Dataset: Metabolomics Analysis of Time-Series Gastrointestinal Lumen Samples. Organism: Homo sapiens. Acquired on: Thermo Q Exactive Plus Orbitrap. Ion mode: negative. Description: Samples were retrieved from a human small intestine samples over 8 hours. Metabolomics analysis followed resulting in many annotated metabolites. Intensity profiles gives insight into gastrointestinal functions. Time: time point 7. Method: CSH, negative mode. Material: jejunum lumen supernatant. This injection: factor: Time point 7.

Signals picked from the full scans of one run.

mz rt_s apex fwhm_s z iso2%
287.9933 455 1.0e5 6 - -
655.5502 456 1.4e5 2 - -
269.2479 457 1.2e5 2 - -
114.9347 457 1.1e5 2 - -
135.0341 457 2.6e5 2 - -
155.9454 458 1.7e5 2 - -
409.2434 458 1.1e5 5 - -
220.0189 459 1.1e5 4 - -
374.8934 459 1.0e5 3 - -
138.0181 459 8.0e4 32 - -
129.0905 459 6.7e4 19 - -
482.3315 460 1.5e5 2 - -
381.0081 460 1.3e5 2 - -
359.1527 460 1.1e5 3 - -
220.9947 460 8.9e4 5 - -
171.1376 460 1.8e5 9 - -
233.9230 460 1.6e5 2 - -
398.9854 460 1.1e5 3 - -
137.0259 461 1.5e5 5 - -
135.0342 462 2.5e5 5 - -
226.0897 462 1.2e5 3 - -
215.0805 462 7.1e4 4 - -
682.5896 462 3.4e5 4 - -
683.5929 462 2.8e5 4 1 -
657.5768 463 2.1e5 4 - -
706.6343 463 1.8e5 3 - -
700.5995 463 1.3e5 2 - -
508.3480 463 1.1e5 3 - -
213.0886 463 1.4e5 2 - -
215.0809 463 1.2e5 5 - -
682.6329 463 1.3e5 4 - -
658.5723 464 1.8e5 4 - -
720.6090 464 1.7e5 4 - -
135.0342 464 2.2e5 3 - -
742.6555 464 1.2e5 3 - -
212.1265 465 7.5e5 2 1 -
656.5742 465 5.0e5 4 - -
718.6109 465 4.5e5 4 1 -
680.6180 465 2.0e5 5 - -
213.0210 465 1.7e5 15 - -
455.0123 465 1.5e5 4 - -
730.6104 465 1.7e5 5 - -
269.0874 465 1.2e5 3 - -
146.0232 465 6.8e4 8 - -
577.4129 466 1.7e5 9 - -
549.5600 466 1.2e5 5 - -
325.1832 466 1.5e5 2 - -
494.9187 466 1.1e5 2 - -
218.9624 466 1.0e5 19 - -
213.0888 467 1.7e5 7 - -
705.5509 468 1.2e5 12 - -
213.0165 468 1.0e5 3 - -
412.9165 468 9.7e4 9 - -
213.1355 468 1.6e5 5 - -
391.2721 468 6.9e4 2 - -
212.0517 469 2.5e5 15 - -
135.0342 470 2.5e5 6 - -
287.9934 470 1.4e5 3 - -
682.5901 470 1.3e5 3 - -
394.2616 470 1.2e5 3 - -
212.0481 470 2.7e5 2 - -
212.1032 470 2.0e5 6 - -
288.0298 470 9.4e4 7 - -
137.0259 471 1.2e5 4 - -
447.2170 471 1.2e5 6 - -
146.9644 471 1.2e5 2 - -
118.9680 472 1.1e5 3 - -
135.0341 472 2.3e5 2 - -
334.1056 472 1.1e5 5 - -
155.0002 473 5.8e5 42 - -
358.9449 473 1.5e5 3 - -
213.0147 473 8.7e4 4 - -
482.3320 473 1.2e5 2 - -
297.1520 473 1.0e5 5 - -
212.9266 473 2.6e5 5 - -
135.0342 474 2.4e5 14 - -
171.1376 474 1.7e5 3 - -
336.9086 474 1.5e5 2 - -
507.3728 474 1.4e5 4 - -
379.2674 474 1.2e5 2 - -
374.8936 474 6.8e4 4 - -
121.0279 474 1.5e5 5 - -
370.8673 474 9.8e4 4 - -
213.0887 474 1.8e5 4 - -
137.0259 474 1.4e5 4 - -
872.7170 474 1.2e5 2 - -
269.2477 475 6.7e4 4 - -
232.9783 475 1.5e5 2 - -
213.1352 475 1.5e5 2 - -
405.3025 475 1.1e5 3 - -
215.0812 475 1.1e5 3 - -
262.9262 475 9.9e4 6 - -
508.9353 476 6.7e4 4 - -
213.1328 476 1.7e5 7 - -
248.9961 476 6.6e4 2 - -
391.2722 477 7.0e4 3 - -
448.9952 478 1.1e5 3 - -
212.0996 478 2.0e5 7 - -
137.0259 479 1.5e5 5 - -
215.0808 479 8.9e4 3 - -
316.9830 479 1.6e5 2 - -
114.9347 479 8.6e4 6 - -
212.0477 479 1.9e5 4 - -
316.1031 479 1.5e5 5 - -
310.9011 479 1.4e5 10 - -
176.9822 479 1.3e5 2 - -
873.6365 480 5.5e5 5 1 -
897.6808 480 4.7e5 5 - -
883.6649 480 1.2e5 2 - -
398.9858 480 1.2e5 6 - -
379.2671 480 6.8e4 6 - -
875.6362 481 2.3e5 4 1 -
898.6843 482 2.8e5 5 - -
115.9191 482 1.3e5 2 - -
409.2433 482 9.0e4 32 - -
233.9229 482 1.5e5 8 - -
215.0813 482 1.2e5 4 - -
212.9259 482 3.3e5 3 - -
211.2266 482 3.2e5 3 - -
212.0550 483 4.6e5 12 - -
281.2476 483 1.4e5 3 - -
694.6338 483 1.5e5 2 - -
450.3136 483 1.2e5 2 - -
352.9763 483 1.0e5 4 - -
670.5894 484 2.5e5 4 1 -
732.6266 484 1.5e5 3 1 -
391.2732 484 9.4e4 3 - -
344.9782 484 1.7e5 12 - -
211.0661 484 1.1e5 2 - -
129.0905 484 1.0e5 3 - -
322.9475 486 1.0e5 15 - -
217.0379 486 6.6e4 6 - -
269.0875 487 1.1e5 10 - -
213.0890 487 1.9e5 8 - -
374.8932 487 1.0e5 8 - -
139.0054 487 2.8e5 4 - -
890.6845 487 2.5e5 2 1 -
418.9116 487 1.5e5 2 - -
486.8986 487 1.5e5 3 - -
404.9506 487 1.2e5 3 - -
227.2006 487 1.0e5 8 - -
262.9754 487 1.0e5 9 - -
146.9643 487 9.1e4 4 - -
287.9934 487 6.7e4 5 - -
215.0806 488 9.5e4 2 - -
914.7287 488 1.5e5 2 1 -
439.2825 488 1.3e5 3 - -
334.1056 488 1.1e5 9 - -
300.9112 488 1.1e5 8 - -
470.2665 488 6.6e4 5 - -
393.2946 489 2.7e5 4 - -
212.0477 489 1.3e5 6 - -
854.7074 489 1.2e5 5 - -
135.0340 489 2.4e5 2 - -
344.9293 489 1.6e5 8 - -
264.0155 489 6.6e4 6 - -
212.0518 489 2.7e5 4 - -
212.0992 489 2.3e5 6 - -
135.0340 490 2.4e5 2 - -
383.1735 490 6.8e4 8 - -
211.0661 490 6.7e4 4 - -
156.9796 491 1.8e5 2 - -
620.4617 492 6.7e4 3 - -
135.0342 492 2.3e5 3 - -
199.1693 492 1.4e5 2 - -
215.0810 492 1.2e5 4 - -
218.9623 492 1.1e5 4 - -
819.6386 492 1.1e5 3 - -
508.9351 493 1.1e5 8 - -
370.8676 493 1.1e5 2 - -
212.0965 493 2.1e5 4 - -
119.0235 493 1.0e5 6 - -
212.9263 494 2.9e5 3 - -
211.2263 494 2.6e5 4 - -
220.9947 494 1.2e5 28 - -
176.9823 494 1.1e5 3 - -
292.8904 495 2.4e5 1 - -
137.0259 495 2.3e5 13 - -
227.2007 495 1.0e5 2 - -
155.9455 496 1.4e5 4 - -
391.2737 496 9.4e4 8 - -
284.2668 497 1.2e5 3 - -
146.9643 497 1.0e5 9 - -
142.0395 497 6.8e4 12 - -
486.8987 497 1.1e5 32 - -
383.1735 498 1.2e5 4 - -
256.2353 498 1.8e5 6 - -
434.3370 498 1.2e5 2 - -
140.9850 498 2.0e5 2 - -
201.0242 498 1.9e5 10 - -
492.3605 498 1.8e5 2 - -
379.2674 498 1.5e5 2 - -
434.9793 498 1.2e5 3 - -
135.0342 499 2.5e5 3 - -
316.1032 499 1.6e5 4 - -
212.0994 499 2.5e5 8 - -
148.1116 499 1.6e5 6 - -
269.2478 499 1.0e5 7 - -
394.2615 500 1.3e5 2 - -
215.0813 500 1.2e5 2 - -
